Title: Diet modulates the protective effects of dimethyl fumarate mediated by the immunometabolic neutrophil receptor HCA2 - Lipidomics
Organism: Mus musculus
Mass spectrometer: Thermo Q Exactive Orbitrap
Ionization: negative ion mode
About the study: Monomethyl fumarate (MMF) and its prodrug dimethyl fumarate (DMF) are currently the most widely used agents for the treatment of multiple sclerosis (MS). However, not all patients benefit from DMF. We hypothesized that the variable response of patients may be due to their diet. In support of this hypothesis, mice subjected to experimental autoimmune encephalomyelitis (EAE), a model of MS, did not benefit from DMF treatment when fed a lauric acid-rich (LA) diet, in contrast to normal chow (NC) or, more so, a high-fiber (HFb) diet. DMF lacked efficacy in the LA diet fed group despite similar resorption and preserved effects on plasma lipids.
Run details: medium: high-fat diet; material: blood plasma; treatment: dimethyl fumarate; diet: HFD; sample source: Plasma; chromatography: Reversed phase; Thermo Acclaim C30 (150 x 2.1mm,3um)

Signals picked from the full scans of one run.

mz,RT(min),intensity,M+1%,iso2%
982.377,6.50,6.3e4,47,-
632.411,6.50,5.8e4,29,-
1395.785,6.50,5.4e4,40,-
731.536,6.50,4.6e4,46,-
1118.351,6.50,4.2e4,-,-
792.862,6.50,4.1e4,-,-
1269.734,6.50,4.0e4,66,-
1015.492,6.50,3.9e4,-,-
553.424,6.50,3.7e4,43,-
642.439,6.53,2.6e5,34,11
881.520,6.53,1.3e5,50,-
710.427,6.53,1.2e5,41,-
659.430,6.53,7.9e4,-,-
567.337,6.53,6.6e4,36,-
858.523,6.53,6.4e4,54,-
700.913,6.53,4.4e4,-,-
496.949,6.53,3.8e4,-,-
844.570,6.55,8.6e4,37,-
743.488,6.55,3.8e4,55,-
546.393,6.55,3.7e4,-,-
636.462,6.57,6.0e4,37,-
910.544,6.57,3.9e4,54,-
612.467,6.57,3.8e4,40,-
857.517,6.60,1.2e5,-,-
805.488,6.60,4.2e4,-,-
793.504,6.62,5.9e5,47,12
638.441,6.62,1.7e5,40,7
578.420,6.62,1.5e5,24,-
861.492,6.62,8.6e4,50,-
724.874,6.62,5.9e4,-,-
929.479,6.62,5.8e4,45,-
812.524,6.62,5.0e4,-,-
997.467,6.62,4.9e4,43,-
1065.455,6.62,3.6e4,-,-
761.546,6.65,3.3e5,47,13
872.546,6.65,3.2e5,58,-
905.520,6.65,2.0e5,50,15
701.525,6.65,1.1e5,43,15
474.362,6.65,8.2e4,26,-
829.534,6.65,6.6e4,59,-
940.534,6.65,5.6e4,50,-
897.521,6.65,4.8e4,49,-
965.508,6.65,4.7e4,33,-
1008.521,6.65,3.7e4,68,-
846.530,6.67,1.5e5,60,-
520.377,6.67,7.0e4,40,-
973.509,6.67,3.7e4,70,-
618.478,6.69,8.2e5,38,8
686.465,6.69,7.1e4,-,-
610.446,6.69,7.1e4,38,-
548.409,6.69,4.1e4,29,-
1305.754,6.71,1.4e5,79,28
550.425,6.71,9.0e4,28,-
1259.748,6.71,6.3e4,58,-
1373.741,6.71,5.2e4,63,-
1512.783,6.71,4.1e4,81,93
1444.797,6.75,1.9e5,87,101
901.546,6.75,1.3e5,49,-
813.518,6.75,5.9e4,56,-
580.443,6.75,5.0e4,-,-
712.493,6.75,4.0e4,50,-
831.504,6.77,4.1e5,40,11
772.514,6.77,2.3e5,39,11
529.427,6.77,2.2e5,39,-
551.409,6.77,8.3e4,36,-
922.562,6.77,6.6e4,68,25
665.427,6.77,3.7e4,-,-
830.499,6.81,2.7e5,-,-
852.481,6.81,5.8e4,-,-
899.491,6.81,3.9e4,-,-
769.503,6.83,4.1e5,47,14
837.490,6.83,6.1e4,48,-
905.479,6.83,4.0e4,-,-
522.393,6.85,1.1e5,43,-
1458.810,6.85,8.6e4,87,-
1720.915,6.85,4.6e4,-,-
816.540,6.88,3.9e5,40,-
991.484,6.88,3.5e5,46,-
1195.447,6.88,1.3e5,43,-
815.629,6.88,1.2e5,47,-
1154.472,6.88,8.8e4,-,-
868.518,6.88,8.2e4,78,-
911.507,6.88,5.9e4,73,-
732.462,6.88,5.6e4,46,-
1138.466,6.88,5.6e4,-,-
784.492,6.88,5.3e4,-,-
940.485,6.88,4.8e4,-,-
709.506,6.88,4.7e4,-,-
777.493,6.88,4.7e4,-,-
1020.504,6.88,4.6e4,-,-
1331.417,6.88,4.5e4,91,-
981.455,6.88,4.4e4,-,-
1071.482,6.88,4.4e4,-,-
1171.487,6.88,4.0e4,-,-
853.485,6.88,3.9e4,-,-
913.469,6.88,3.8e4,-,-
787.522,6.91,5.9e5,-,-
855.509,6.91,4.8e5,51,-
923.498,6.91,3.7e5,45,-
843.518,6.91,3.7e5,61,-
1059.472,6.91,2.2e5,53,-
604.461,6.91,2.0e5,46,-
818.498,6.91,1.6e5,-,-
1127.459,6.91,1.5e5,59,36
1094.480,6.91,1.1e5,56,-
763.561,6.91,8.0e4,-,-
1162.465,6.91,7.8e4,57,-
1532.829,6.91,6.7e4,-,-
1263.432,6.91,6.1e4,74,-
845.481,6.91,5.8e4,48,-
686.521,6.91,5.0e4,-,-
1073.488,6.91,4.9e4,-,-
1141.472,6.91,4.6e4,-,-
1143.431,6.91,4.2e4,-,-
808.511,6.91,4.2e4,-,-
1008.471,6.91,4.2e4,-,-
846.587,6.91,4.1e4,84,-
756.519,6.91,3.9e4,-,-
890.516,6.96,2.3e5,52,-
958.505,6.96,1.8e5,48,-
1026.492,6.96,1.4e5,49,-
1540.814,6.96,1.3e5,-,-
446.376,6.96,1.0e5,-,-
968.512,6.96,1.0e5,-,-
866.555,6.96,9.8e4,53,-
1003.496,6.96,6.1e4,-,-
1472.827,6.98,7.4e5,82,-
832.538,6.98,3.1e5,-,-
762.508,6.98,2.4e5,44,-
1516.837,6.98,2.3e5,84,42
1289.755,6.98,7.4e4,-,-
1189.755,7.02,6.3e5,81,-
1254.765,7.02,4.9e5,78,-
1574.738,7.02,3.4e5,99,-
652.455,7.02,3.1e5,-,-
1227.746,7.02,2.9e5,90,74
722.498,7.02,2.4e5,47,-
806.497,7.02,1.7e5,-,-
1355.673,7.02,1.7e5,87,-
1452.780,7.02,1.5e5,-,-
1412.789,7.02,1.4e5,-,-
718.547,7.02,1.3e5,-,-
1306.765,7.02,1.2e5,-,-
961.604,7.02,1.2e5,-,-
1324.454,7.02,5.3e4,-,-
969.609,7.04,8.1e5,77,25
966.547,7.04,6.9e5,61,17
1034.535,7.04,3.7e5,56,-
1052.507,7.04,3.3e5,54,22
1102.522,7.04,2.7e5,66,-
925.505,7.04,2.3e5,56,-
1120.494,7.04,1.9e5,66,-
1485.951,7.04,1.9e5,117,-
1405.774,7.04,1.9e5,-,-
1281.802,7.04,1.8e5,72,-
1237.776,7.04,1.7e5,108,-
1170.509,7.04,1.7e5,61,-
993.492,7.04,1.1e5,-,-
662.476,7.04,1.0e5,-,-
1351.752,7.04,9.6e4,124,-
1061.477,7.04,8.7e4,-,-
505.425,7.04,6.6e4,-,-
378.153,7.04,6.2e4,-,-
916.532,7.09,8.2e5,46,-
788.524,7.09,6.9e5,60,15
749.544,7.09,6.8e5,45,-
984.520,7.09,5.1e5,49,21
789.575,7.09,3.1e5,-,-
1354.782,7.09,2.9e5,76,-
838.541,7.09,2.8e5,58,37
689.523,7.09,2.7e5,37,-
2072.329,7.09,2.7e5,-,-
1188.482,7.09,1.7e5,44,-
892.572,7.09,1.1e5,48,-
862.560,7.09,1.1e5,-,-
1256.468,7.09,8.2e4,-,-
1755.055,7.09,6.6e4,-,-
821.524,7.09,5.9e4,-,-
294.179,7.09,5.0e4,-,-
949.512,7.14,7.7e5,50,17
1017.500,7.14,6.0e5,40,-
819.519,7.14,3.7e5,-,-
1085.487,7.14,3.3e5,47,-
842.555,7.14,2.8e5,40,-
1583.074,7.14,2.0e5,-,-
759.567,7.14,1.9e5,-,-
735.521,7.14,1.5e5,67,-
1549.092,7.14,1.4e5,-,-
1221.460,7.14,1.3e5,-,-
939.485,7.14,1.3e5,-,-
762.540,7.14,1.2e5,-,-
1661.069,7.14,1.1e5,-,-
925.551,7.14,9.8e4,51,-
1099.502,7.14,8.8e4,-,-
963.528,7.14,8.8e4,-,-
686.477,7.14,8.7e4,-,-
1525.092,7.14,8.7e4,100,-
966.501,7.14,7.0e4,-,-
1007.468,7.14,6.9e4,-,-
837.549,7.14,5.8e4,-,-
941.485,7.14,5.6e4,-,-
804.512,7.14,5.6e4,-,-
782.535,7.14,3.6e4,-,-
844.513,7.20,3.6e5,52,-
748.513,7.20,2.7e5,38,-
1153.473,7.20,1.7e5,55,-
579.439,7.20,1.6e5,-,-
793.502,7.20,1.0e5,-,-
688.492,7.20,7.9e4,-,-
857.562,7.20,7.7e4,-,-
1167.701,7.24,6.0e5,76,26
794.499,7.24,5.7e5,43,-
1474.828,7.24,5.4e5,69,-
1151.706,7.24,4.1e5,62,-
1289.449,7.24,8.2e4,-,-
1567.067,7.24,7.7e4,-,-
866.517,7.28,6.8e5,45,-
934.505,7.28,4.5e5,52,-
1396.794,7.28,3.5e5,75,32
1002.492,7.28,3.3e5,52,-
1070.479,7.28,2.5e5,51,-
670.527,7.28,1.8e5,-,-
1287.742,7.28,9.9e4,-,-
978.531,7.28,3.7e4,-,-
812.546,7.32,2.7e5,-,-
1350.471,7.32,1.2e5,-,-
760.492,7.36,6.3e5,63,-
810.507,7.36,3.0e5,39,-
845.531,7.36,2.6e5,54,-
831.503,7.36,1.7e5,73,-
1282.483,7.36,1.6e5,60,-
1000.506,7.36,1.5e5,65,-
1054.562,7.36,1.4e5,45,-
1647.066,7.36,1.3e5,-,-
2063.019,7.36,1.2e5,-,-
1024.551,7.36,1.1e5,-,-
1576.112,7.36,1.1e5,-,-
1764.063,7.36,1.1e5,99,-
1849.046,7.36,9.7e4,125,-
1643.101,7.36,9.2e4,161,90
828.480,7.36,9.0e4,-,-
1832.049,7.36,8.5e4,130,-
1847.055,7.36,7.7e4,-,-
1711.082,7.36,7.2e4,-,-
580.442,7.36,7.1e4,-,-
873.671,7.36,5.5e4,-,-
1028.506,7.40,8.3e5,53,19
818.555,7.40,6.9e5,46,15
1146.509,7.40,6.0e5,50,19
1790.081,7.40,5.9e5,104,60
1772.109,7.40,5.1e5,81,52
1704.123,7.40,4.9e5,137,77
1096.493,7.40,4.6e5,69,22
888.576,7.40,3.6e5,71,-
1858.066,7.40,3.6e5,136,-
1840.095,7.40,3.4e5,84,58
838.558,7.40,3.4e5,66,-
864.532,7.40,2.9e5,50,-
1808.050,7.40,2.8e5,115,-
918.587,7.40,2.8e5,77,-
1926.051,7.40,2.7e5,92,-
1214.497,7.40,2.5e5,78,35
1908.084,7.40,2.0e5,95,80
1994.040,7.40,1.9e5,90,-
824.463,7.40,1.8e5,-,-
932.518,7.40,1.7e5,90,-
2571.615,7.40,1.6e5,-,-
891.551,7.40,1.6e5,-,-
1662.068,7.40,1.6e5,-,-
720.444,7.40,1.5e5,-,-
2502.620,7.40,1.5e5,-,-
1944.028,7.40,1.5e5,107,-
1629.093,7.40,1.4e5,-,-
1068.493,7.40,1.3e5,-,-
1976.069,7.40,1.3e5,112,-
1232.469,7.40,1.3e5,87,-
1714.063,7.40,1.3e5,65,-
1092.537,7.40,1.2e5,-,-
362.166,7.40,1.2e5,-,-
1122.549,7.40,1.2e5,67,-
1696.077,7.40,1.1e5,87,-
1594.082,7.40,1.1e5,90,-
1027.522,7.40,1.0e5,-,-
959.534,7.40,1.0e5,-,-
1780.062,7.40,1.0e5,110,96
1797.045,7.40,1.0e5,-,-
2621.621,7.40,9.9e4,-,-
986.574,7.40,9.3e4,-,-
1578.073,7.40,9.0e4,83,-
1042.524,7.40,8.6e4,-,-
1300.457,7.40,8.5e4,-,-
1086.469,7.40,8.3e4,-,-
2706.573,7.40,7.8e4,-,-
1604.088,7.43,7.4e5,127,-
1672.078,7.43,6.0e5,119,-
1740.063,7.43,4.8e5,80,-
1554.072,7.43,4.3e5,83,-
868.571,7.43,3.1e5,58,-
770.498,7.43,2.9e5,-,-
1460.826,7.43,2.6e5,85,-
1690.051,7.43,2.5e5,82,-
1164.479,7.43,2.2e5,69,-
1876.038,7.43,2.1e5,115,-
1712.077,7.43,2.0e5,-,-
2520.602,7.43,1.8e5,-,-
821.580,7.43,1.6e5,-,-
906.547,7.43,1.4e5,-,-
769.502,7.43,1.3e5,-,-
956.564,7.43,1.2e5,70,-
1018.479,7.43,1.2e5,59,-
2639.597,7.43,1.0e5,-,-
825.628,7.43,1.0e5,-,-
2434.635,7.43,9.6e4,-,-
1916.026,7.43,9.2e4,-,-
1799.032,7.43,9.1e4,-,-
974.535,7.43,8.7e4,-,-
936.558,7.43,8.6e4,-,-
1022.493,7.43,8.1e4,-,-
1729.056,7.43,7.1e4,129,-
1045.492,7.43,6.5e4,-,-
1865.027,7.43,5.4e4,-,-
771.566,7.48,6.6e5,46,14
910.504,7.48,5.6e5,53,-
1622.061,7.48,3.0e5,100,-
978.491,7.48,3.0e5,-,-
711.544,7.48,2.1e5,45,-
870.585,7.48,2.0e5,-,-
1758.038,7.48,1.5e5,99,-
786.530,7.48,1.4e5,-,-
1848.049,7.48,9.7e4,-,-
977.508,7.48,9.3e4,-,-
901.544,7.53,4.3e5,-,-
1540.813,7.53,3.2e5,-,-
405.189,7.53,1.8e5,-,-
1004.506,7.58,8.1e5,53,21
1648.081,7.58,4.1e5,131,-
1716.068,7.58,3.6e5,84,-
1072.494,7.58,3.3e5,-,-
1766.079,7.58,2.1e5,106,-
1784.055,7.58,1.6e5,109,-
1835.077,7.58,1.6e5,-,-
1600.066,7.58,1.1e5,-,-
1853.054,7.58,1.0e5,-,-
912.559,7.58,9.2e4,-,-
765.576,7.63,7.5e5,42,-
1271.747,7.63,6.8e5,-,-
1580.087,7.63,6.5e5,106,68
1692.065,7.63,6.4e5,100,-
907.534,7.63,5.8e5,-,-
844.571,7.63,5.4e5,58,-
795.519,7.63,5.4e5,-,-
1630.103,7.63,5.3e5,124,-
1489.093,7.63,5.1e5,-,-
800.468,7.63,4.8e5,-,-
1760.055,7.63,3.8e5,80,-
800.483,7.63,3.7e5,-,-
1698.092,7.63,3.6e5,104,-
705.555,7.63,2.5e5,-,-
1828.041,7.63,1.8e5,-,-
1627.078,7.63,1.6e5,-,-
2634.580,7.63,1.4e5,-,-
2590.601,7.63,1.3e5,-,-
2385.632,7.63,1.1e5,195,-
2463.677,7.69,7.4e5,-,-
2461.669,7.69,6.5e5,-,-
1539.109,7.69,5.2e5,67,-
2549.628,7.69,4.8e5,-,-
2361.638,7.69,4.3e5,156,104
2429.624,7.69,3.9e5,158,-
867.549,7.69,3.2e5,-,-
2497.609,7.69,2.7e5,143,-
2597.630,7.69,2.7e5,132,-
2566.601,7.69,2.5e5,67,-
745.504,7.69,2.4e5,-,-
1680.123,7.69,2.1e5,-,-
1646.081,7.69,2.0e5,-,-
2437.655,7.69,1.8e5,-,-
741.472,7.69,1.8e5,-,-
581.455,7.69,1.5e5,-,-
787.576,7.69,1.5e5,-,-
2453.622,7.69,1.2e5,121,-
2610.606,7.69,1.2e5,-,-
1593.081,7.69,8.9e4,-,-
850.476,7.74,8.3e5,-,-
1054.523,7.74,7.6e5,49,-
814.564,7.74,6.4e5,43,-
840.531,7.74,6.4e5,55,-
2479.637,7.74,6.4e5,166,-
1810.066,7.74,5.5e5,113,-
1860.078,7.74,4.2e5,99,-
361.163,7.74,3.9e5,-,-
932.564,7.74,3.1e5,61,-
2615.605,7.74,2.6e5,155,105
1878.051,7.74,2.5e5,-,-
1122.511,7.74,2.3e5,-,-
1596.074,7.74,1.6e5,108,-
1714.087,7.74,1.6e5,84,-
778.568,7.81,7.2e5,-,-
862.562,7.81,3.8e5,-,-
2538.617,7.81,2.2e5,-,-
